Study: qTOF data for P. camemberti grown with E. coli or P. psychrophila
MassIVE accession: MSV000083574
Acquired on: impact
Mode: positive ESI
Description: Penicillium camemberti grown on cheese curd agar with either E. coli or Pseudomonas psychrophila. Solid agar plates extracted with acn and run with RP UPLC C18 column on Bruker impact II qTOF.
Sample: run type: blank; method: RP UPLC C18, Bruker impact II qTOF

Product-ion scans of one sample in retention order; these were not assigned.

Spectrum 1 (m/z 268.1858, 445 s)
71.085 <5>
83.084 <4>
97.100 <4>
98.103 <2>
111.115 <2>
174.987 <2>
193.039 <3>
227.020 <3>
228.027 <3>
249.932 <2>
250.186 <4>
253.215 <2>
266.170 <15>
268.186 <100>

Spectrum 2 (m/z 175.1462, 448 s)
72.079 <35>
74.929 <39>
93.900 <30>
97.989 <43>
117.931 <34>
118.022 <59>
132.928 <32>
133.100 <54>
133.926 <37>
148.979 <29>
157.958 <40>
158.000 <60>
158.960 <41>
175.146 <100>

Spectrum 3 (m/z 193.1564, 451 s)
81.062 <92>
83.083 <52>
89.059 <58>
111.054 <52>
131.003 <58>
147.115 <85>
150.934 <83>
151.051 <100>
154.923 <57>
154.965 <80>
158.026 <72>
174.156 <72>
175.087 <87>
175.930 <52>

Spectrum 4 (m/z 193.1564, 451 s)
71.952 <12>
75.022 <10>
77.037 <100>
89.040 <21>
90.902 <31>
91.056 <14>
92.899 <24>
96.050 <10>
105.069 <12>
106.062 <13>
107.047 <35>
107.065 <14>
130.073 <14>
180.912 <14>

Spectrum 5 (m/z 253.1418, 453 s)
83.085 <27>
115.029 <27>
167.144 <24>
175.112 <27>
193.043 <27>
193.122 <27>
231.029 <26>
234.947 <30>
235.166 <28>
236.169 <28>
251.124 <46>
251.158 <52>
251.179 <39>
253.141 <100>

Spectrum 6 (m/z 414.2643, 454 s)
142.093 <7>
192.957 <8>
204.061 <10>
300.976 <8>
322.119 <7>
343.795 <7>
358.058 <9>
371.860 <7>
372.952 <10>
376.813 <7>
388.885 <7>
412.161 <8>
412.196 <7>
414.265 <100>

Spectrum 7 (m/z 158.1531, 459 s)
69.068 <9>
72.936 <11>
81.039 <8>
90.945 <8>
99.080 <7>
106.992 <54>
116.974 <73>
117.933 <13>
125.002 <10>
125.026 <8>
127.027 <7>
128.949 <24>
135.963 <7>
158.152 <100>

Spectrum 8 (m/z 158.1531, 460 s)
56.940 <10>
60.986 <43>
61.025 <7>
71.922 <13>
72.936 <100>
73.953 <14>
100.945 <23>
156.045 <6>

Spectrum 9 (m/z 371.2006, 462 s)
89.059 <22>
90.977 <29>
157.082 <34>
171.026 <32>
196.111 <27>
236.900 <32>
247.176 <21>
302.892 <21>
310.902 <21>
312.894 <24>
323.052 <24>
336.178 <24>
369.219 <21>
371.205 <100>

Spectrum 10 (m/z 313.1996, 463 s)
99.118 <40>
212.139 <39>
213.992 <64>
217.118 <44>
227.946 <39>
245.063 <49>
251.123 <41>
253.140 <47>
255.999 <43>
265.180 <53>
274.096 <44>
294.237 <55>
311.179 <100>
311.384 <47>

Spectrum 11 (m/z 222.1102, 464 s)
80.948 <6>
90.977 <5>
121.064 <6>
121.101 <5>
164.920 <6>
165.053 <9>
178.123 <6>
179.993 <10>
181.011 <5>
182.963 <7>
206.090 <6>
219.965 <5>
220.204 <5>
222.112 <100>

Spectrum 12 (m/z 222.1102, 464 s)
71.951 <25>
77.038 <100>
90.046 <75>
91.053 <60>
95.049 <18>
101.948 <23>
107.049 <70>
107.073 <19>
118.042 <37>
122.033 <15>
128.921 <17>
135.042 <29>
135.066 <19>
136.044 <17>

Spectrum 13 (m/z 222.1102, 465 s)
61.010 <18>
67.054 <15>
71.958 <19>
77.035 <17>
80.048 <16>
84.957 <25>
89.039 <100>
90.046 <57>
105.044 <27>
107.046 <39>
115.051 <26>
116.930 <16>
121.035 <16>
138.963 <20>

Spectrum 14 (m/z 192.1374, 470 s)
100.073 <11>
107.967 <12>
119.047 <17>
135.004 <5>
149.010 <7>
149.937 <9>
152.972 <6>
165.066 <7>
167.950 <19>
168.949 <6>
168.997 <5>
174.058 <8>
175.081 <7>
192.136 <100>

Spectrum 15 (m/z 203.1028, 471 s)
71.083 <2>
142.976 <2>
143.995 <4>
144.992 <5>
145.930 <2>
159.114 <2>
159.968 <2>
160.986 <11>
161.951 <2>
161.980 <3>
163.938 <2>
173.096 <2>
187.960 <2>
203.103 <100>

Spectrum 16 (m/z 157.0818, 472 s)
60.986 <16>
68.934 <19>
69.070 <27>
69.932 <14>
70.049 <24>
70.064 <15>
70.941 <18>
71.923 <10>
72.936 <52>
74.930 <100>
74.986 <6>
90.949 <18>
91.051 <24>
138.967 <14>

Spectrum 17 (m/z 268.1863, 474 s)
83.085 <4>
85.100 <5>
95.086 <4>
117.943 <4>
124.013 <4>
211.019 <3>
211.096 <3>
228.134 <4>
239.207 <4>
246.041 <4>
250.175 <18>
252.188 <3>
266.171 <7>
268.188 <100>

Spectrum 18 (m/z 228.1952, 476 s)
81.069 <5>
83.085 <12>
95.085 <13>
97.101 <10>
109.101 <17>
133.100 <5>
151.146 <8>
175.147 <52>
176.151 <5>
193.157 <48>
194.160 <6>
211.168 <50>
212.169 <9>
228.194 <100>

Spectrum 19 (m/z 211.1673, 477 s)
95.085 <21>
97.102 <23>
109.100 <15>
133.100 <15>
137.096 <17>
151.113 <14>
151.146 <16>
155.105 <17>
164.966 <15>
175.146 <100>
193.158 <74>
194.161 <46>
195.136 <14>
211.167 <64>

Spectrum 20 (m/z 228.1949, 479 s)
83.085 <10>
95.085 <19>
97.101 <13>
109.100 <19>
111.080 <7>
151.148 <9>
155.105 <5>
175.147 <52>
176.150 <8>
193.158 <62>
194.161 <8>
211.168 <56>
212.171 <7>
228.194 <100>

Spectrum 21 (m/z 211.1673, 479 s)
71.049 <11>
81.071 <12>
83.082 <16>
95.084 <13>
97.100 <16>
109.099 <37>
111.079 <14>
133.097 <17>
137.093 <20>
151.148 <12>
175.147 <82>
176.151 <12>
193.156 <81>
211.167 <100>

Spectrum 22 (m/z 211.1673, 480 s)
65.038 <20>
66.046 <22>
67.054 <56>
77.038 <65>
79.053 <100>
90.903 <48>
91.055 <48>
92.900 <23>
93.070 <28>
95.084 <28>
115.054 <22>
120.087 <22>
152.068 <21>
180.908 <22>

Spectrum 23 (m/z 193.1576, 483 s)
67.052 <10>
79.053 <9>
81.070 <12>
85.065 <9>
95.083 <9>
107.966 <19>
119.086 <14>
131.000 <10>
133.101 <10>
135.044 <10>
174.993 <11>
175.146 <63>
176.150 <16>
193.156 <100>

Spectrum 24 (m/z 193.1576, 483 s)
65.038 <49>
67.053 <39>
77.038 <81>
79.055 <43>
80.058 <16>
81.032 <18>
81.069 <17>
89.037 <18>
90.046 <18>
91.056 <24>
105.071 <17>
107.049 <100>
111.964 <16>
119.045 <16>

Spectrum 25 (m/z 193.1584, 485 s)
107.965 <12>
119.083 <8>
121.099 <11>
132.004 <8>
133.100 <20>
135.041 <9>
135.113 <14>
149.010 <9>
151.937 <12>
164.980 <8>
165.064 <8>
174.996 <7>
175.146 <36>
193.157 <100>

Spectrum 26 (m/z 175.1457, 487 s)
83.974 <18>
111.982 <20>
120.090 <18>
128.949 <31>
131.001 <59>
131.999 <27>
133.103 <28>
133.925 <48>
140.958 <24>
142.075 <22>
157.962 <19>
158.004 <42>
159.082 <29>
175.147 <100>

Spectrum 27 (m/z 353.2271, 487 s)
101.057 <7>
180.891 <7>
250.177 <7>
269.186 <6>
271.995 <5>
289.121 <6>
294.875 <4>
325.202 <5>
330.845 <5>
337.241 <5>
339.088 <5>
351.179 <6>
351.232 <8>
353.227 <100>

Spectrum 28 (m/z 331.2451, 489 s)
169.119 <31>
196.122 <16>
203.126 <23>
211.130 <17>
250.179 <29>
273.871 <21>
294.243 <26>
295.226 <100>
296.228 <20>
313.231 <24>
329.045 <18>
329.117 <18>
329.357 <24>
331.244 <29>

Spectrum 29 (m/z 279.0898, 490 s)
80.946 <4>
111.114 <4>
149.022 <4>
179.101 <6>
219.052 <5>
219.107 <3>
219.139 <4>
245.230 <3>
263.243 <3>
264.200 <3>
277.143 <12>
277.174 <6>
277.212 <6>
279.091 <100>

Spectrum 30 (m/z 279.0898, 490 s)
72.935 <22>
77.038 <58>
81.068 <29>
109.063 <39>
117.077 <19>
123.003 <25>
142.073 <19>
149.020 <28>
154.078 <17>
171.032 <40>
173.051 <43>
183.035 <23>
201.046 <100>
219.055 <26>

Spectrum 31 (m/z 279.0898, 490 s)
77.038 <100>
84.959 <30>
91.054 <47>
95.003 <54>
99.009 <18>
101.950 <19>
103.050 <20>
121.025 <22>
129.069 <34>
144.107 <17>
145.019 <18>
146.055 <17>
147.036 <16>
202.088 <16>

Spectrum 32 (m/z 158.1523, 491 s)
72.986 <7>
90.977 <7>
95.082 <5>
102.090 <16>
106.991 <30>
111.076 <5>
112.954 <7>
116.952 <7>
116.976 <21>
117.934 <15>
128.948 <26>
141.957 <5>
148.974 <8>
158.153 <100>

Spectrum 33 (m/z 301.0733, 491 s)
82.028 <19>
96.088 <19>
107.965 <15>
140.069 <17>
156.083 <19>
218.994 <18>
239.091 <25>
241.000 <17>
258.117 <19>
258.250 <30>
261.838 <19>
281.194 <26>
299.161 <33>
301.074 <100>

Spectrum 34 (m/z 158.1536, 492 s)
97.971 <7>
100.072 <6>
102.090 <11>
106.991 <57>
107.993 <7>
113.962 <6>
115.957 <10>
115.980 <7>
116.975 <33>
117.935 <14>
125.001 <6>
128.950 <15>
135.942 <11>
158.153 <100>

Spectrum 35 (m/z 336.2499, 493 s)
118.084 <16>
219.138 <27>
250.177 <23>
276.085 <18>
278.248 <16>
279.796 <24>
290.966 <18>
295.201 <25>
297.989 <21>
313.203 <21>
318.920 <21>
334.229 <21>
334.270 <24>
336.248 <100>

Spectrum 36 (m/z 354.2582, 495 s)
157.080 <22>
210.887 <24>
250.078 <18>
250.173 <25>
251.106 <18>
293.169 <20>
295.874 <18>
312.065 <29>
313.159 <21>
315.888 <17>
317.324 <20>
335.240 <21>
352.245 <32>
354.258 <100>

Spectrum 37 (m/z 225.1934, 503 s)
95.084 <3>
97.064 <3>
100.110 <5>
133.101 <3>
135.115 <4>
143.106 <4>
151.150 <3>
163.147 <3>
175.150 <9>
181.157 <3>
193.157 <16>
207.033 <5>
211.167 <20>
225.195 <100>

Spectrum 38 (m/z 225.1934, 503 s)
67.935 <31>
77.037 <45>
79.054 <100>
81.070 <51>
83.085 <52>
90.905 <34>
91.053 <97>
95.085 <66>
98.934 <35>
101.947 <38>
118.999 <27>
119.047 <33>
134.012 <41>
151.020 <47>

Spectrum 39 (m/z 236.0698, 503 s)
81.072 <33>
95.086 <31>
163.048 <33>
177.010 <43>
188.061 <33>
193.979 <32>
193.998 <32>
202.976 <24>
203.133 <26>
207.025 <24>
213.923 <24>
217.161 <27>
219.171 <28>
236.072 <100>

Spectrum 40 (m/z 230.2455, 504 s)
81.070 <3>
95.085 <4>
110.103 <3>
111.086 <2>
142.092 <3>
151.147 <4>
175.147 <6>
176.150 <7>
193.158 <11>
211.168 <7>
212.171 <5>
214.094 <3>
228.194 <14>
230.246 <100>

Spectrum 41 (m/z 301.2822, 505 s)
167.918 <3>
211.191 <2>
212.849 <2>
218.913 <2>
229.086 <2>
240.231 <25>
241.233 <4>
259.081 <2>
267.051 <3>
268.900 <2>
283.284 <2>
299.126 <2>
299.220 <4>
301.283 <100>

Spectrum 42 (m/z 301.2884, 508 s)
99.042 <46>
109.065 <41>
193.081 <39>
228.969 <38>
239.091 <39>
239.238 <41>
240.233 <100>
262.853 <38>
267.903 <47>
290.945 <51>
299.112 <41>
299.160 <48>
299.176 <39>
299.270 <39>

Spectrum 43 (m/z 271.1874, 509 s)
107.964 <1>
136.054 <1>
138.053 <1>
198.994 <1>
207.049 <1>
211.846 <1>
229.036 <1>
233.002 <1>
233.148 <1>
251.109 <1>
254.210 <2>
269.160 <1>
269.243 <1>
271.187 <100>

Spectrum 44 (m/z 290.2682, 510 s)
71.951 <11>
74.059 <31>
81.069 <11>
82.075 <14>
88.075 <100>
89.074 <12>
97.999 <16>
115.052 <13>
118.085 <18>
128.063 <11>
159.116 <11>
164.951 <13>
175.090 <12>
231.126 <11>

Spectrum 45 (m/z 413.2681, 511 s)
199.100 <3>
239.096 <4>
313.200 <7>
328.194 <3>
328.805 <3>
342.264 <3>
354.349 <4>
370.901 <6>
371.853 <4>
379.135 <4>
380.739 <4>
384.665 <6>
411.236 <5>
413.265 <100>

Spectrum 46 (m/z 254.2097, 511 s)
71.086 <6>
83.085 <6>
95.085 <6>
97.100 <8>
107.965 <6>
195.190 <6>
208.203 <10>
236.201 <20>
237.185 <8>
237.216 <6>
252.091 <9>
252.151 <13>
252.184 <7>
254.208 <100>

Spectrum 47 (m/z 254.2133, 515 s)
69.068 <57>
82.945 <52>
97.100 <100>
153.180 <40>
187.169 <40>
190.107 <50>
192.952 <44>
194.858 <39>
207.129 <39>
216.939 <60>
219.140 <45>
237.146 <69>
237.216 <60>
252.166 <50>

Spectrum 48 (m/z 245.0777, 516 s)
105.068 <6>
107.966 <10>
124.086 <6>
135.113 <6>
147.117 <7>
163.988 <5>
173.127 <7>
203.106 <12>
221.005 <8>
226.178 <48>
227.182 <8>
229.894 <5>
243.228 <6>
245.077 <100>

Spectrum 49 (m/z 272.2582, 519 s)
119.084 <7>
139.006 <8>
212.031 <9>
218.208 <6>
230.956 <8>
231.009 <8>
235.173 <8>
235.244 <8>
254.209 <34>
254.246 <50>
255.211 <11>
255.248 <8>
270.143 <10>
272.257 <100>

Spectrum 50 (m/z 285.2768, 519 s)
71.090 <10>
107.967 <10>
129.988 <13>
143.998 <10>
147.113 <9>
209.183 <10>
223.106 <10>
265.252 <20>
268.220 <9>
269.174 <11>
269.231 <10>
283.259 <10>
283.281 <14>
285.279 <100>

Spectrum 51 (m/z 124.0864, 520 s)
72.937 <35>
81.936 <14>
84.958 <41>
84.977 <14>
94.040 <17>
97.929 <14>
102.969 <14>
106.003 <16>
106.033 <16>
108.069 <13>
109.943 <16>
113.964 <30>
116.970 <12>
124.087 <100>

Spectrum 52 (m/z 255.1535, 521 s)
69.068 <9>
71.048 <8>
83.085 <18>
85.100 <17>
95.085 <10>
107.965 <12>
113.059 <10>
125.134 <11>
192.999 <11>
194.847 <8>
195.098 <8>
195.135 <9>
237.145 <9>
255.155 <100>

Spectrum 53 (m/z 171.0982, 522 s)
85.107 <28>
98.112 <32>
102.012 <23>
116.968 <32>
126.989 <24>
129.970 <30>
130.007 <91>
130.157 <27>
131.930 <97>
143.035 <27>
148.016 <44>
149.021 <26>
149.939 <49>
171.098 <100>

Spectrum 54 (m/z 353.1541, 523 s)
137.140 <9>
181.097 <7>
250.174 <10>
253.118 <7>
258.999 <10>
259.135 <8>
291.836 <7>
293.167 <7>
302.983 <10>
308.911 <8>
319.046 <10>
333.120 <7>
346.933 <7>
353.157 <100>

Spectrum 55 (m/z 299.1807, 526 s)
139.106 <2>
140.065 <1>
174.972 <2>
239.236 <2>
249.155 <1>
257.247 <4>
258.983 <1>
275.251 <2>
278.169 <1>
281.248 <2>
297.124 <1>
297.159 <3>
297.254 <2>
299.181 <100>

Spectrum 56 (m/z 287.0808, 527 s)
85.110 <12>
107.966 <11>
113.059 <22>
227.165 <18>
229.125 <11>
240.229 <17>
245.169 <10>
267.207 <9>
271.177 <14>
285.128 <12>
285.156 <12>
285.276 <63>
285.296 <21>
287.084 <100>

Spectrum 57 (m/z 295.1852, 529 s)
98.920 <17>
191.067 <15>
194.119 <22>
214.915 <15>
226.950 <21>
234.946 <20>
235.188 <16>
236.072 <20>
239.236 <18>
248.856 <18>
257.246 <44>
277.214 <18>
281.049 <15>
295.188 <100>

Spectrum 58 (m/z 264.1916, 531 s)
80.946 <12>
111.120 <12>
185.124 <13>
203.071 <23>
209.153 <12>
222.995 <13>
229.139 <14>
234.066 <12>
243.904 <14>
247.163 <13>
249.181 <12>
260.137 <14>
262.114 <53>
264.194 <100>

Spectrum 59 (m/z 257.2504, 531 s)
83.084 <83>
89.060 <44>
93.074 <50>
95.086 <61>
103.075 <44>
137.121 <47>
141.154 <49>
174.987 <100>
198.975 <47>
201.083 <47>
219.229 <57>
220.232 <68>
237.225 <71>
255.137 <74>

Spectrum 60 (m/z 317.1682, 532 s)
95.084 <6>
175.053 <6>
250.181 <8>
256.960 <8>
277.207 <8>
277.853 <6>
279.229 <6>
293.911 <6>
295.096 <6>
298.275 <7>
315.175 <19>
315.211 <9>
315.220 <6>
317.171 <100>
